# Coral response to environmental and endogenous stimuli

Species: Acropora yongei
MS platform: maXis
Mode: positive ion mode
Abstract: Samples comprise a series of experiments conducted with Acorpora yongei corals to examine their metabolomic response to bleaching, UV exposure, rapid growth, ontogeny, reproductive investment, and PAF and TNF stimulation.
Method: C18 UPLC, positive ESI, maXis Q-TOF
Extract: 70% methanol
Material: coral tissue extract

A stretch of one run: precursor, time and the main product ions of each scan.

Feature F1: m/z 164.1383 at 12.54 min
105.057 (0.04) / 106.070 (0.04)
107.070 (0.06) / 107.092 (0.05)
108.084 (0.05) / 115.058 (0.05)
117.058 (0.04) / 118.064 (0.04)
120.082 (0.26) / 121.090 (0.08)
133.893 (0.04) / 134.020 (0.02)
134.097 (0.44) / 135.104 (1.00)
136.106 (0.17) / 146.095 (0.04)
148.112 (0.20) / 149.118 (0.30)
149.142 (0.03) / 150.123 (0.03)
152.161 (0.02) / 162.131 (0.04)

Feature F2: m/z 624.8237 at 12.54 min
127.150 (0.15) / 135.001 (0.13)
140.960 (0.21) / 158.965 (0.26)
200.953 (0.30) / 207.072 (0.17)
216.922 (0.16) / 222.897 (0.14)
226.952 (1.00) / 227.950 (0.18)
228.966 (0.15) / 264.120 (0.15)
284.910 (0.22) / 285.108 (0.15)
294.940 (0.13) / 298.912 (0.27)
351.018 (0.17) / 362.937 (0.16)
363.920 (0.15) / 447.913 (0.14)
554.876 (0.21) / 621.421 (0.14)

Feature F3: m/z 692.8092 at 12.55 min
68.021 (0.13) / 135.003 (0.13)
158.966 (0.26) / 202.951 (0.13)
216.922 (0.24) / 226.952 (1.00)
247.854 (0.13) / 283.102 (0.13)
294.943 (0.15) / 298.939 (0.19)
309.280 (0.16) / 336.921 (0.12)
352.901 (0.24) / 353.906 (0.13)
365.265 (0.14) / 380.949 (0.13)
382.352 (0.13) / 472.911 (0.13)
622.970 (0.14) / 635.515 (0.12)
645.831 (0.15) / 690.552 (0.13)

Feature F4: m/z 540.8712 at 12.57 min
129.986 (0.33) / 135.006 (0.20)
158.963 (0.14) / 174.933 (0.08)
200.954 (1.00) / 202.042 (0.13)
202.232 (0.11) / 226.945 (0.18)
243.933 (0.11) / 264.968 (0.09)
265.960 (0.10) / 267.052 (0.12)
268.967 (0.11) / 270.969 (0.12)
298.917 (0.09) / 362.933 (0.10)
364.212 (0.11) / 451.258 (0.10)
485.174 (0.13) / 507.308 (0.17)
539.180 (0.14) / 539.342 (0.15)

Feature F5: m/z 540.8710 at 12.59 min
107.970 (0.14) / 129.990 (0.19)
132.990 (0.12) / 135.003 (0.32)
153.983 (0.12) / 158.979 (0.20)
171.966 (0.11) / 197.975 (0.16)
200.952 (1.00) / 201.031 (0.12)
201.949 (0.11) / 226.957 (0.15)
242.922 (0.11) / 244.924 (0.10)
265.970 (0.19) / 268.950 (0.11)
270.979 (0.13) / 293.093 (0.12)
293.172 (0.15) / 336.919 (0.24)
537.578 (0.16) / 539.277 (0.14)

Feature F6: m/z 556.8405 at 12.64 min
129.987 (0.17) / 158.967 (0.14)
175.952 (0.20) / 197.078 (0.14)
200.956 (0.15) / 216.925 (0.59)
217.930 (0.22) / 218.930 (0.20)
226.952 (1.00) / 228.945 (0.20)
265.964 (0.18) / 282.952 (0.14)
331.144 (0.15) / 363.033 (0.16)
367.899 (0.14) / 407.042 (0.14)
407.206 (0.18) / 434.894 (0.19)
445.365 (0.19) / 519.825 (0.16)
554.362 (0.14) / 554.877 (0.21)

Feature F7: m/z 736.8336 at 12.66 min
200.949 (0.11) / 226.950 (1.00)
294.165 (0.11) / 294.948 (0.37)
310.914 (0.12) / 328.033 (0.17)
362.929 (0.44) / 366.915 (0.14)
394.911 (0.12) / 430.915 (0.43)
431.923 (0.13) / 460.916 (0.19)
463.895 (0.13) / 464.877 (0.14)
465.219 (0.13) / 498.898 (0.12)
540.888 (0.12) / 558.333 (0.12)
565.229 (0.12) / 566.894 (0.14)
634.873 (0.23) / 734.550 (0.11)

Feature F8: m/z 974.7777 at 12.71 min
158.966 (0.13) / 176.975 (0.15)
200.954 (0.14) / 226.951 (0.52)
270.980 (0.13) / 294.938 (0.26)
362.928 (0.51) / 363.923 (0.23)
365.970 (0.12) / 381.304 (0.13)
397.038 (0.13) / 430.916 (1.00)
431.928 (0.13) / 432.922 (0.14)
498.903 (0.66) / 566.891 (0.66)
634.881 (0.91) / 702.857 (0.42)
703.277 (0.16) / 703.857 (0.13)
770.847 (0.18) / 855.816 (0.12)

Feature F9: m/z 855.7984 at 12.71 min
147.009 (0.21) / 158.967 (0.14)
200.955 (0.19) / 226.956 (1.00)
243.945 (0.32) / 265.972 (0.17)
294.928 (0.20) / 309.159 (0.19)
310.932 (0.17) / 362.918 (0.31)
378.917 (0.19) / 379.925 (0.18)
383.970 (0.15) / 430.918 (0.19)
440.887 (0.20) / 447.911 (0.41)
448.899 (0.15) / 514.873 (0.17)
516.903 (0.14) / 582.886 (0.23)
603.832 (0.14) / 781.580 (0.18)

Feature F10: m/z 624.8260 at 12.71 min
135.008 (0.36) / 150.983 (0.13)
158.962 (0.21) / 197.976 (0.14)
200.949 (0.25) / 215.990 (0.12)
216.923 (0.84) / 218.926 (0.12)
226.950 (1.00) / 241.984 (0.18)
249.116 (0.18) / 265.961 (0.15)
268.150 (0.13) / 311.293 (0.25)
336.927 (0.23) / 338.354 (0.12)
340.349 (0.14) / 352.905 (0.14)
355.188 (0.11) / 366.911 (0.16)
388.880 (0.19) / 503.887 (0.12)

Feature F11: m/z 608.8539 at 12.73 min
158.965 (0.16) / 200.955 (0.66)
201.959 (0.26) / 226.951 (0.70)
243.939 (0.17) / 250.192 (0.17)
267.982 (0.19) / 270.980 (0.36)
279.165 (0.19) / 294.940 (0.38)
303.190 (0.19) / 335.968 (0.17)
336.928 (1.00) / 337.167 (0.18)
337.924 (0.27) / 404.917 (0.67)
405.926 (0.18) / 430.916 (0.40)
472.962 (0.19) / 488.879 (0.19)
576.370 (0.21) / 606.967 (0.17)

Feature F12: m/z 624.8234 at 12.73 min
158.968 (0.16) / 162.939 (0.16)
200.953 (0.27) / 216.923 (0.35)
226.954 (1.00) / 242.930 (0.17)
265.955 (0.17) / 270.980 (0.16)
284.985 (0.15) / 294.953 (0.15)
294.959 (0.21) / 325.124 (0.22)
336.920 (0.16) / 352.893 (0.15)
354.023 (0.15) / 362.924 (0.46)
363.921 (0.14) / 375.867 (0.14)
418.993 (0.14) / 472.897 (0.14)
621.413 (0.17) / 623.279 (0.14)

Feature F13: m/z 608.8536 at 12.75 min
135.002 (0.14) / 151.159 (0.08)
158.962 (0.29) / 174.939 (0.10)
200.953 (1.00) / 226.951 (0.22)
227.956 (0.11) / 253.055 (0.09)
265.964 (0.12) / 270.979 (0.15)
273.041 (0.09) / 277.157 (0.09)
294.949 (0.10) / 310.931 (0.09)
315.920 (0.09) / 336.924 (0.13)
337.863 (0.09) / 358.968 (0.09)
393.149 (0.09) / 538.840 (0.09)
541.879 (0.09) / 607.344 (0.10)

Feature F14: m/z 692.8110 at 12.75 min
106.953 (0.18) / 200.958 (0.14)
216.927 (0.18) / 217.102 (0.15)
218.914 (0.14) / 226.951 (1.00)
227.962 (0.27) / 286.909 (0.22)
294.936 (0.32) / 352.896 (0.32)
353.926 (0.19) / 362.929 (0.33)
404.914 (0.14) / 420.886 (0.31)
430.911 (0.25) / 431.932 (0.14)
453.198 (0.15) / 488.869 (0.23)
490.884 (0.14) / 577.368 (0.15)
608.874 (0.14) / 689.587 (0.14)

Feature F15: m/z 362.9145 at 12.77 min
90.975 (0.12) / 148.113 (0.09)
158.965 (1.00) / 159.970 (0.08)
176.004 (0.08) / 223.182 (0.08)
226.953 (0.33) / 230.059 (0.18)
231.070 (0.12) / 232.056 (0.11)
234.050 (0.05) / 240.051 (0.07)
241.056 (0.13) / 242.064 (0.08)
269.305 (0.15) / 311.079 (0.08)
316.228 (0.08) / 333.226 (0.10)
350.214 (0.07) / 361.175 (0.16)
361.215 (0.07)

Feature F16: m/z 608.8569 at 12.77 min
158.963 (0.37) / 175.044 (0.18)
199.980 (0.15) / 200.953 (0.88)
201.967 (0.15) / 226.954 (0.16)
227.957 (0.19) / 251.171 (0.17)
265.956 (0.17) / 268.968 (0.16)
270.980 (0.15) / 294.940 (0.16)
336.927 (1.00) / 362.915 (0.25)
375.947 (0.16) / 404.914 (0.23)
405.926 (0.15) / 447.905 (0.17)
448.908 (0.16) / 472.904 (0.23)
511.913 (0.16) / 542.917 (0.18)

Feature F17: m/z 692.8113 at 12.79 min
90.977 (0.20) / 165.056 (0.18)
179.067 (0.21) / 196.104 (0.16)
216.924 (0.19) / 217.930 (0.18)
218.929 (0.23) / 226.951 (1.00)
244.965 (0.19) / 284.910 (0.25)
294.947 (0.27) / 336.928 (0.25)
351.224 (0.16) / 352.894 (0.33)
362.924 (0.25) / 404.913 (0.22)
420.875 (0.25) / 436.880 (0.18)
502.877 (0.20) / 638.836 (0.17)
689.174 (0.21) / 691.148 (0.21)

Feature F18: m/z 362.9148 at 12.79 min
148.113 (0.09) / 158.964 (1.00)
159.965 (0.11) / 162.099 (0.10)
207.135 (0.08) / 215.037 (0.11)
226.953 (0.51) / 230.059 (0.31)
232.060 (0.10) / 234.072 (0.09)
240.059 (0.18) / 242.053 (0.06)
247.166 (0.12) / 268.300 (0.08)
347.189 (0.08) / 361.173 (0.11)
361.268 (0.03)

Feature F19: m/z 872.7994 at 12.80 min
88.908 (0.15) / 135.010 (0.30)
226.953 (1.00) / 242.925 (0.21)
265.183 (0.17) / 283.012 (0.18)
430.915 (0.28) / 432.911 (0.16)
464.907 (0.14) / 498.899 (0.14)
498.942 (0.14) / 566.883 (0.45)
598.854 (0.29) / 616.851 (0.14)
624.854 (0.13) / 634.880 (0.19)
667.835 (0.14) / 685.420 (0.16)
689.521 (0.14) / 702.834 (0.17)
744.876 (0.13) / 781.924 (0.14)

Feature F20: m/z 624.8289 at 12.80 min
129.991 (0.11) / 148.936 (0.12)
158.966 (0.31) / 200.951 (0.19)
216.920 (0.32) / 218.920 (0.15)
226.952 (1.00) / 227.956 (0.15)
230.928 (0.13) / 237.114 (0.11)
241.177 (0.15) / 265.966 (0.28)
270.930 (0.11) / 270.986 (0.16)
275.126 (0.15) / 286.909 (0.17)
336.929 (0.29) / 338.980 (0.14)
352.906 (0.24) / 414.856 (0.12)
428.872 (0.12) / 551.474 (0.13)

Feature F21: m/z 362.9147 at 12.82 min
90.976 (0.34) / 148.120 (0.11)
158.966 (1.00) / 159.965 (0.12)
160.971 (0.09) / 218.910 (0.08)
219.130 (0.09) / 226.956 (0.11)
230.062 (0.14) / 232.060 (0.14)
232.892 (0.04) / 240.048 (0.11)
241.068 (0.10) / 242.052 (0.05)
277.147 (0.08) / 296.295 (0.14)
317.202 (0.08) / 322.241 (0.15)

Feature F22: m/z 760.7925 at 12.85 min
158.965 (0.17) / 200.951 (0.22)
216.917 (0.21) / 226.954 (1.00)
255.253 (0.18) / 294.938 (0.17)
336.935 (0.32) / 352.899 (0.26)
362.937 (0.33) / 363.940 (0.16)
366.907 (0.17) / 401.934 (0.20)
418.951 (0.21) / 421.922 (0.18)
430.918 (0.16) / 437.208 (0.24)
488.866 (0.17) / 510.151 (0.19)
534.828 (0.16) / 556.866 (0.16)
620.538 (0.17) / 638.866 (0.20)

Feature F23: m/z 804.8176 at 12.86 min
150.125 (0.13) / 158.965 (0.26)
226.953 (1.00) / 227.958 (0.14)
295.942 (0.10) / 336.924 (0.12)
362.924 (0.26) / 363.938 (0.13)
392.939 (0.11) / 398.855 (0.12)
413.260 (0.19) / 431.923 (0.19)
462.870 (0.13) / 488.881 (0.15)
498.896 (0.27) / 566.388 (0.11)
566.823 (0.12) / 566.899 (0.13)
567.900 (0.10) / 641.852 (0.11)
676.906 (0.10) / 702.859 (0.19)

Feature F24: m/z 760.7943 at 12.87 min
140.960 (0.23) / 200.950 (0.33)
216.925 (0.25) / 218.924 (0.24)
226.952 (1.00) / 255.927 (0.20)
294.936 (0.20) / 336.918 (0.19)
352.901 (0.33) / 354.901 (0.40)
362.924 (0.36) / 420.890 (0.39)
421.898 (0.26) / 425.133 (0.17)
430.925 (0.24) / 488.850 (0.19)
529.286 (0.19) / 570.864 (0.19)
612.956 (0.19) / 661.856 (0.18)
692.843 (0.18) / 693.618 (0.20)

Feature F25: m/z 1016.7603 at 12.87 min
158.959 (0.15) / 226.952 (1.00)
270.976 (0.13) / 336.932 (0.31)
337.935 (0.14) / 362.918 (0.23)
362.952 (0.21) / 437.874 (0.17)
498.894 (0.17) / 537.906 (0.14)
540.885 (0.46) / 603.567 (0.18)
608.879 (0.35) / 609.890 (0.21)
610.930 (0.15) / 647.906 (0.14)
693.886 (0.21) / 741.874 (0.14)
744.908 (0.16) / 746.898 (0.21)
811.951 (0.15) / 880.742 (0.16)

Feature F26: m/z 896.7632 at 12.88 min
200.969 (0.17) / 226.949 (1.00)
244.927 (0.18) / 294.942 (0.15)
354.895 (0.19) / 362.929 (0.49)
420.880 (0.42) / 430.904 (0.20)
431.211 (0.15) / 457.333 (0.21)
488.870 (0.15) / 491.869 (0.16)
556.854 (0.21) / 559.061 (0.16)
610.898 (0.15) / 624.860 (0.32)
626.838 (0.31) / 676.888 (0.17)
738.317 (0.18) / 760.880 (0.19)
762.820 (0.15) / 780.666 (0.15)

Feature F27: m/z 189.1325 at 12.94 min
91.056 (0.12) / 104.050 (0.10)
106.061 (0.10) / 134.027 (0.15)
134.096 (1.00) / 135.097 (0.15)
145.079 (0.08) / 148.084 (0.16)
148.110 (0.14) / 149.121 (0.81)
150.031 (0.03) / 150.129 (0.09)
159.089 (0.09) / 160.092 (0.16)
160.100 (0.09) / 160.109 (0.14)
161.132 (0.18) / 171.107 (0.14)
173.109 (0.11) / 174.116 (0.17)
189.134 (0.16)

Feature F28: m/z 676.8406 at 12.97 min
129.989 (0.18) / 158.968 (0.20)
200.951 (0.68) / 224.075 (0.17)
226.951 (0.68) / 247.184 (0.13)
265.965 (0.20) / 270.977 (0.17)
290.931 (0.15) / 294.941 (0.19)
321.124 (0.14) / 336.929 (1.00)
337.925 (0.15) / 404.913 (0.61)
423.219 (0.20) / 430.910 (0.13)
472.908 (0.26) / 522.933 (0.13)
540.895 (0.17) / 542.935 (0.16)
608.866 (0.15) / 651.905 (0.15)

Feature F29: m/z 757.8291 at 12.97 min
158.967 (0.13) / 226.952 (1.00)
265.970 (0.13) / 284.992 (0.12)
336.923 (0.16) / 337.932 (0.11)
352.895 (0.36) / 362.930 (0.26)
363.931 (0.13) / 373.077 (0.12)
404.917 (0.20) / 405.941 (0.17)
420.880 (0.27) / 430.907 (0.22)
430.951 (0.13) / 438.866 (0.12)
480.893 (0.12) / 488.864 (0.35)
489.150 (0.12) / 540.874 (0.12)
608.874 (0.13) / 634.878 (0.12)

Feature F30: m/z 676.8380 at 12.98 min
108.947 (0.17) / 158.968 (0.14)
200.952 (0.48) / 226.951 (0.41)
265.970 (0.23) / 268.950 (0.14)
270.985 (0.21) / 305.201 (0.17)
336.928 (1.00) / 362.923 (0.27)
404.916 (0.73) / 447.903 (0.14)
448.893 (0.14) / 469.936 (0.14)
472.901 (0.50) / 498.903 (0.14)
540.874 (0.15) / 540.997 (0.21)
543.049 (0.14) / 608.415 (0.15)
652.869 (0.16) / 656.815 (0.14)

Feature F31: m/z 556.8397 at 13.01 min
158.965 (1.00) / 200.955 (0.43)
216.798 (0.16) / 216.927 (0.40)
217.923 (0.16) / 218.922 (0.22)
226.954 (0.58) / 227.956 (0.26)
230.938 (0.16) / 251.178 (0.20)
268.969 (0.16) / 269.181 (0.16)
338.900 (0.13) / 359.146 (0.16)
364.282 (0.16) / 366.907 (0.16)
368.912 (0.17) / 404.911 (0.20)
434.887 (0.13) / 489.496 (0.14)
553.895 (0.15) / 554.644 (0.15)

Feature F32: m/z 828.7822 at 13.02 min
158.966 (0.24) / 216.923 (0.21)
226.954 (1.00) / 227.956 (0.30)
317.210 (0.15) / 352.903 (0.30)
407.018 (0.12) / 420.881 (0.65)
425.882 (0.12) / 431.916 (0.12)
432.922 (0.18) / 465.213 (0.12)
486.910 (0.12) / 488.872 (0.22)
489.936 (0.13) / 490.882 (0.12)
493.161 (0.14) / 546.817 (0.16)
577.054 (0.12) / 676.919 (0.13)
757.665 (0.14) / 824.821 (0.14)

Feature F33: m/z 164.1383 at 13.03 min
94.064 (0.03) / 107.080 (0.05)
108.080 (0.05) / 119.074 (0.05)
120.081 (0.21) / 121.089 (0.11)
121.964 (0.04) / 122.094 (0.05)
124.079 (0.04) / 133.091 (0.05)
134.096 (0.80) / 135.105 (1.00)
136.085 (0.05) / 136.111 (0.10)
145.075 (0.05) / 146.081 (0.04)
147.110 (0.03) / 148.112 (0.17)
149.086 (0.06) / 149.119 (0.30)
149.149 (0.04) / 150.119 (0.06)

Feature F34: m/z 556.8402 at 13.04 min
112.954 (0.13) / 158.965 (0.60)
167.034 (0.12) / 200.953 (0.31)
216.923 (0.32) / 218.921 (0.13)
226.954 (1.00) / 227.955 (0.12)
230.931 (0.19) / 244.921 (0.10)
274.193 (0.10) / 284.917 (0.11)
294.937 (0.12) / 298.920 (0.12)
363.169 (0.11) / 366.918 (0.12)
430.909 (0.12) / 460.271 (0.09)
490.428 (0.10) / 522.314 (0.11)
554.365 (0.12) / 554.849 (0.09)

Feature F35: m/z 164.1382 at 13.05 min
93.067 (0.03) / 98.958 (0.03)
104.052 (0.03) / 106.066 (0.04)
119.054 (0.02) / 119.069 (0.03)
120.083 (0.20) / 121.089 (0.04)
130.062 (0.03) / 134.097 (0.47)
135.105 (1.00) / 136.079 (0.03)
136.111 (0.14) / 145.089 (0.03)
147.062 (0.03) / 147.103 (0.04)
148.113 (0.16) / 149.120 (0.22)

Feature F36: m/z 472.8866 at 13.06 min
119.951 (0.16) / 129.985 (0.15)
135.003 (0.22) / 135.054 (0.12)
158.967 (0.15) / 160.146 (0.12)
161.024 (0.14) / 174.955 (0.12)
179.064 (0.14) / 200.953 (1.00)
215.122 (0.11) / 226.954 (0.17)
294.093 (0.10) / 298.915 (0.16)
311.936 (0.09) / 318.789 (0.12)
398.892 (0.09) / 410.321 (0.11)
454.301 (0.13) / 471.267 (0.12)
471.303 (0.13) / 471.335 (0.12)

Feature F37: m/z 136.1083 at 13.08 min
91.053 (0.06) / 92.048 (0.02)
93.071 (0.02) / 94.060 (0.02)
103.054 (0.02) / 105.069 (0.03)
106.065 (0.21) / 107.068 (0.07)
108.079 (0.03) / 117.057 (0.06)
118.064 (0.03) / 119.071 (0.03)
120.081 (0.41) / 121.089 (1.00)
122.095 (0.10) / 122.984 (0.03)
134.097 (0.14)

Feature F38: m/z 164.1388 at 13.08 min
93.069 (0.06) / 105.082 (0.06)
106.065 (0.03) / 107.077 (0.05)
108.077 (0.06) / 117.065 (0.05)
118.059 (0.04) / 120.083 (0.35)
121.088 (0.07) / 134.097 (0.95)
135.104 (1.00) / 135.997 (0.04)
136.053 (0.09) / 136.109 (0.20)
146.076 (0.05) / 146.099 (0.05)
147.100 (0.04) / 148.110 (0.21)
149.117 (0.21) / 150.125 (0.07)
151.127 (0.08) / 164.142 (0.23)

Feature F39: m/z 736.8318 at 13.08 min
158.961 (0.29) / 200.950 (0.09)
226.951 (1.00) / 227.953 (0.09)
228.960 (0.11) / 294.938 (0.22)
357.152 (0.09) / 362.922 (0.42)
364.936 (0.08) / 381.295 (0.14)
394.882 (0.08) / 402.225 (0.08)
430.914 (0.32) / 431.924 (0.14)
446.881 (0.09) / 498.905 (0.22)
566.897 (0.19) / 567.892 (0.10)
634.868 (0.15) / 638.845 (0.10)
702.858 (0.15) / 703.873 (0.17)

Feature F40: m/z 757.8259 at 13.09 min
158.965 (0.38) / 200.946 (0.14)
216.920 (0.23) / 226.953 (1.00)
270.978 (0.15) / 294.940 (0.17)
336.922 (0.18) / 352.895 (0.17)
362.922 (0.59) / 369.262 (0.14)
404.907 (0.15) / 420.886 (0.33)
430.912 (0.48) / 488.873 (0.26)
498.894 (0.22) / 540.884 (0.19)
556.862 (0.33) / 608.876 (0.16)
608.916 (0.17) / 647.840 (0.15)
735.821 (0.13) / 748.835 (0.19)

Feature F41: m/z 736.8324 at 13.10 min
158.962 (0.27) / 226.951 (1.00)
265.953 (0.05) / 294.937 (0.08)
351.251 (0.05) / 362.924 (0.26)
381.308 (0.08) / 430.911 (0.31)
432.910 (0.08) / 464.020 (0.05)
472.898 (0.08) / 498.903 (0.18)
556.830 (0.06) / 566.891 (0.10)
568.886 (0.05) / 634.871 (0.14)
635.918 (0.06) / 702.832 (0.10)
702.868 (0.14) / 703.849 (0.05)
703.905 (0.07) / 733.348 (0.06)

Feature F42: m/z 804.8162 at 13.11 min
158.963 (0.13) / 216.919 (0.09)
226.951 (1.00) / 227.952 (0.15)
242.928 (0.14) / 294.939 (0.14)
362.926 (0.47) / 363.923 (0.12)
430.910 (0.26) / 431.927 (0.08)
498.901 (0.29) / 499.894 (0.09)
542.919 (0.07) / 566.888 (0.17)
598.853 (0.10) / 634.871 (0.16)
635.888 (0.10) / 702.860 (0.18)
702.923 (0.07) / 770.844 (0.38)
770.989 (0.08) / 802.529 (0.07)

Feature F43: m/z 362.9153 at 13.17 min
90.977 (0.55) / 110.098 (0.06)
121.065 (0.07) / 158.142 (0.05)
158.965 (1.00) / 159.972 (0.18)
160.968 (0.07) / 212.044 (0.03)
226.951 (0.35) / 228.942 (0.04)
230.060 (0.13) / 232.060 (0.10)
240.228 (0.09) / 295.193 (0.08)
326.218 (0.08) / 361.161 (0.10)
361.252 (0.05)

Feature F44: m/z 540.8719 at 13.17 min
90.975 (0.04) / 106.953 (0.04)
135.001 (0.03) / 158.965 (0.16)
170.963 (0.04) / 174.953 (0.11)
200.953 (1.00) / 226.955 (0.20)
228.966 (0.03) / 242.943 (0.04)
243.940 (0.04) / 263.933 (0.04)
271.159 (0.04) / 272.941 (0.03)
298.904 (0.03) / 298.928 (0.03)
310.928 (0.05) / 311.135 (0.03)
336.932 (0.04) / 378.921 (0.05)
404.918 (0.04) / 446.911 (0.04)

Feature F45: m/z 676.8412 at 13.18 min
200.952 (1.00) / 203.794 (0.06)
226.951 (0.30) / 242.920 (0.18)
244.924 (0.06) / 246.915 (0.08)
268.945 (0.19) / 268.971 (0.07)
270.978 (0.10) / 319.169 (0.07)
334.910 (0.08) / 335.930 (0.07)
336.927 (0.54) / 337.930 (0.16)
362.926 (0.14) / 378.907 (0.09)
378.940 (0.06) / 404.919 (0.23)
405.917 (0.12) / 473.896 (0.06)
502.890 (0.06) / 522.186 (0.07)

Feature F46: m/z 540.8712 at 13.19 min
90.982 (0.07) / 106.951 (0.07)
135.004 (0.06) / 158.963 (0.14)
200.954 (1.00) / 200.992 (0.09)
201.955 (0.05) / 226.953 (0.21)
236.915 (0.06) / 242.938 (0.06)
295.149 (0.06) / 310.938 (0.06)
324.894 (0.06) / 335.905 (0.06)
372.905 (0.08) / 378.882 (0.06)
402.884 (0.06) / 411.204 (0.06)
424.482 (0.06) / 440.882 (0.06)
459.226 (0.05) / 468.829 (0.06)

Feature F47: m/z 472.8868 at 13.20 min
158.964 (0.28) / 160.968 (0.13)
172.092 (0.11) / 174.951 (0.12)
176.924 (0.12) / 182.092 (0.11)
194.941 (0.17) / 198.926 (0.12)
200.953 (1.00) / 202.924 (0.11)
224.907 (0.15) / 226.952 (0.31)
246.944 (0.14) / 261.080 (0.15)
266.858 (0.13) / 268.965 (0.15)
274.912 (0.12) / 292.905 (0.12)
310.935 (0.10) / 354.180 (0.11)
356.086 (0.16) / 388.797 (0.16)

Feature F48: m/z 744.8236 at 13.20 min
158.968 (0.21) / 200.952 (0.89)
226.952 (0.86) / 227.949 (0.13)
248.943 (0.12) / 294.935 (0.15)
336.929 (1.00) / 362.927 (0.20)
363.925 (0.13) / 404.918 (0.62)
404.963 (0.14) / 430.886 (0.14)
447.905 (0.13) / 472.898 (0.18)
482.864 (0.13) / 514.918 (0.13)
523.862 (0.15) / 540.896 (0.14)
573.821 (0.13) / 582.874 (0.19)
644.845 (0.13) / 680.812 (0.12)

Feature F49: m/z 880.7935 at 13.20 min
158.965 (0.30) / 200.956 (0.31)
226.951 (0.34) / 227.953 (0.17)
242.933 (0.18) / 243.948 (0.17)
278.899 (0.17) / 310.925 (0.24)
362.928 (0.21) / 404.915 (0.28)
430.915 (0.31) / 446.878 (0.20)
468.891 (0.18) / 472.901 (1.00)
514.860 (0.21) / 540.876 (0.31)
566.890 (0.21) / 608.876 (0.19)
634.880 (0.19) / 660.783 (0.24)
682.787 (0.18) / 693.395 (0.20)

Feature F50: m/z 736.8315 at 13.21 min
158.967 (0.29) / 226.955 (1.00)
242.923 (0.18) / 294.942 (0.20)
330.916 (0.18) / 356.913 (0.22)
362.928 (0.23) / 381.294 (0.32)
382.330 (0.16) / 398.901 (0.25)
414.273 (0.20) / 430.919 (0.46)
466.886 (0.39) / 498.921 (0.28)
534.870 (0.39) / 566.892 (0.26)
599.829 (0.34) / 602.871 (0.31)
608.870 (0.17) / 633.902 (0.17)
666.838 (0.17) / 693.830 (0.20)

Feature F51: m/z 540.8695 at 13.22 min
90.977 (0.06) / 158.965 (0.18)
174.956 (0.09) / 188.914 (0.07)
200.953 (1.00) / 220.934 (0.06)
226.954 (0.07) / 242.925 (0.07)
272.952 (0.07) / 292.900 (0.13)
298.915 (0.07) / 304.903 (0.06)
308.082 (0.06) / 311.978 (0.09)
316.912 (0.06) / 325.239 (0.06)
330.898 (0.06) / 355.174 (0.06)
360.909 (0.06) / 362.923 (0.07)
454.806 (0.08) / 490.808 (0.07)

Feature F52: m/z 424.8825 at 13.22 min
90.980 (0.12) / 123.041 (0.17)
128.959 (0.11) / 148.953 (0.11)
158.967 (0.12) / 164.936 (0.10)
172.926 (0.12) / 193.089 (0.12)
203.917 (0.11) / 220.934 (1.00)
221.947 (0.13) / 238.947 (0.12)
258.875 (0.14) / 288.919 (0.18)
295.197 (0.10) / 336.318 (0.08)
336.880 (0.09) / 358.882 (0.09)
368.858 (0.11) / 407.315 (0.09)
423.175 (0.14) / 423.203 (0.10)

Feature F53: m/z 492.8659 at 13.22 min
90.975 (0.10) / 146.982 (0.10)
158.965 (0.23) / 200.955 (0.10)
216.912 (0.10) / 220.936 (1.00)
221.937 (0.11) / 224.943 (0.11)
226.951 (0.11) / 228.954 (0.10)
238.943 (0.14) / 249.921 (0.11)
258.891 (0.09) / 278.932 (0.11)
282.907 (0.10) / 288.924 (0.63)
290.925 (0.10) / 310.921 (0.10)
346.907 (0.17) / 348.880 (0.20)
491.273 (0.10) / 491.315 (0.10)

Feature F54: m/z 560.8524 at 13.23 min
158.964 (0.38) / 165.087 (0.14)
172.032 (0.13) / 218.925 (0.13)
220.937 (0.50) / 222.939 (0.14)
226.952 (0.28) / 230.925 (0.14)
262.923 (0.18) / 271.898 (0.14)
288.925 (1.00) / 289.919 (0.13)
306.028 (0.17) / 308.894 (0.14)
330.921 (0.15) / 336.876 (0.14)
378.882 (0.14) / 414.868 (0.15)
460.806 (0.14) / 476.848 (0.13)
495.226 (0.14) / 513.537 (0.16)

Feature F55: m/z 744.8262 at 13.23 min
158.963 (0.45) / 200.951 (0.41)
226.953 (1.00) / 288.926 (0.47)
293.964 (0.16) / 298.915 (0.15)
330.909 (0.17) / 336.930 (0.42)
338.932 (0.17) / 361.878 (0.16)
362.923 (0.15) / 378.926 (0.16)
404.913 (0.39) / 417.231 (0.16)
488.874 (0.19) / 562.748 (0.19)
582.867 (0.21) / 586.823 (0.16)
592.831 (0.16) / 593.883 (0.16)
644.842 (0.21) / 678.472 (0.21)

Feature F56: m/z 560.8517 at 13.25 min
150.126 (0.13) / 156.949 (0.15)
158.962 (0.13) / 207.947 (0.16)
216.938 (0.12) / 220.935 (0.83)
226.961 (0.18) / 262.922 (0.13)
278.920 (0.22) / 286.913 (0.14)
288.923 (1.00) / 290.925 (0.12)
306.944 (0.14) / 340.873 (0.12)
354.893 (0.16) / 358.889 (0.16)
376.882 (0.16) / 400.846 (0.13)
402.901 (0.17) / 424.912 (0.12)
435.878 (0.13) / 544.835 (0.15)

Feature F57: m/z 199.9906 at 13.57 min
96.962 (0.23) / 101.948 (0.22)
112.927 (0.20) / 117.934 (0.19)
120.953 (0.31) / 122.948 (0.80)
123.949 (0.22) / 124.952 (0.19)
126.975 (0.20) / 135.947 (0.21)
138.963 (0.21) / 139.955 (0.21)
140.958 (1.00) / 141.944 (0.18)
150.955 (0.20) / 156.962 (0.34)
158.971 (0.58) / 160.971 (0.19)
176.984 (0.75) / 192.981 (0.18)
194.991 (0.18) / 196.001 (0.20)

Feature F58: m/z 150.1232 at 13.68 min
75.078 (0.02) / 93.068 (0.04)
103.055 (0.02) / 105.049 (0.02)
106.064 (0.04) / 116.932 (0.02)
118.066 (0.03) / 119.071 (0.04)
120.080 (0.26) / 122.096 (0.02)
122.949 (0.02) / 134.097 (0.65)
135.105 (1.00) / 136.108 (0.22)
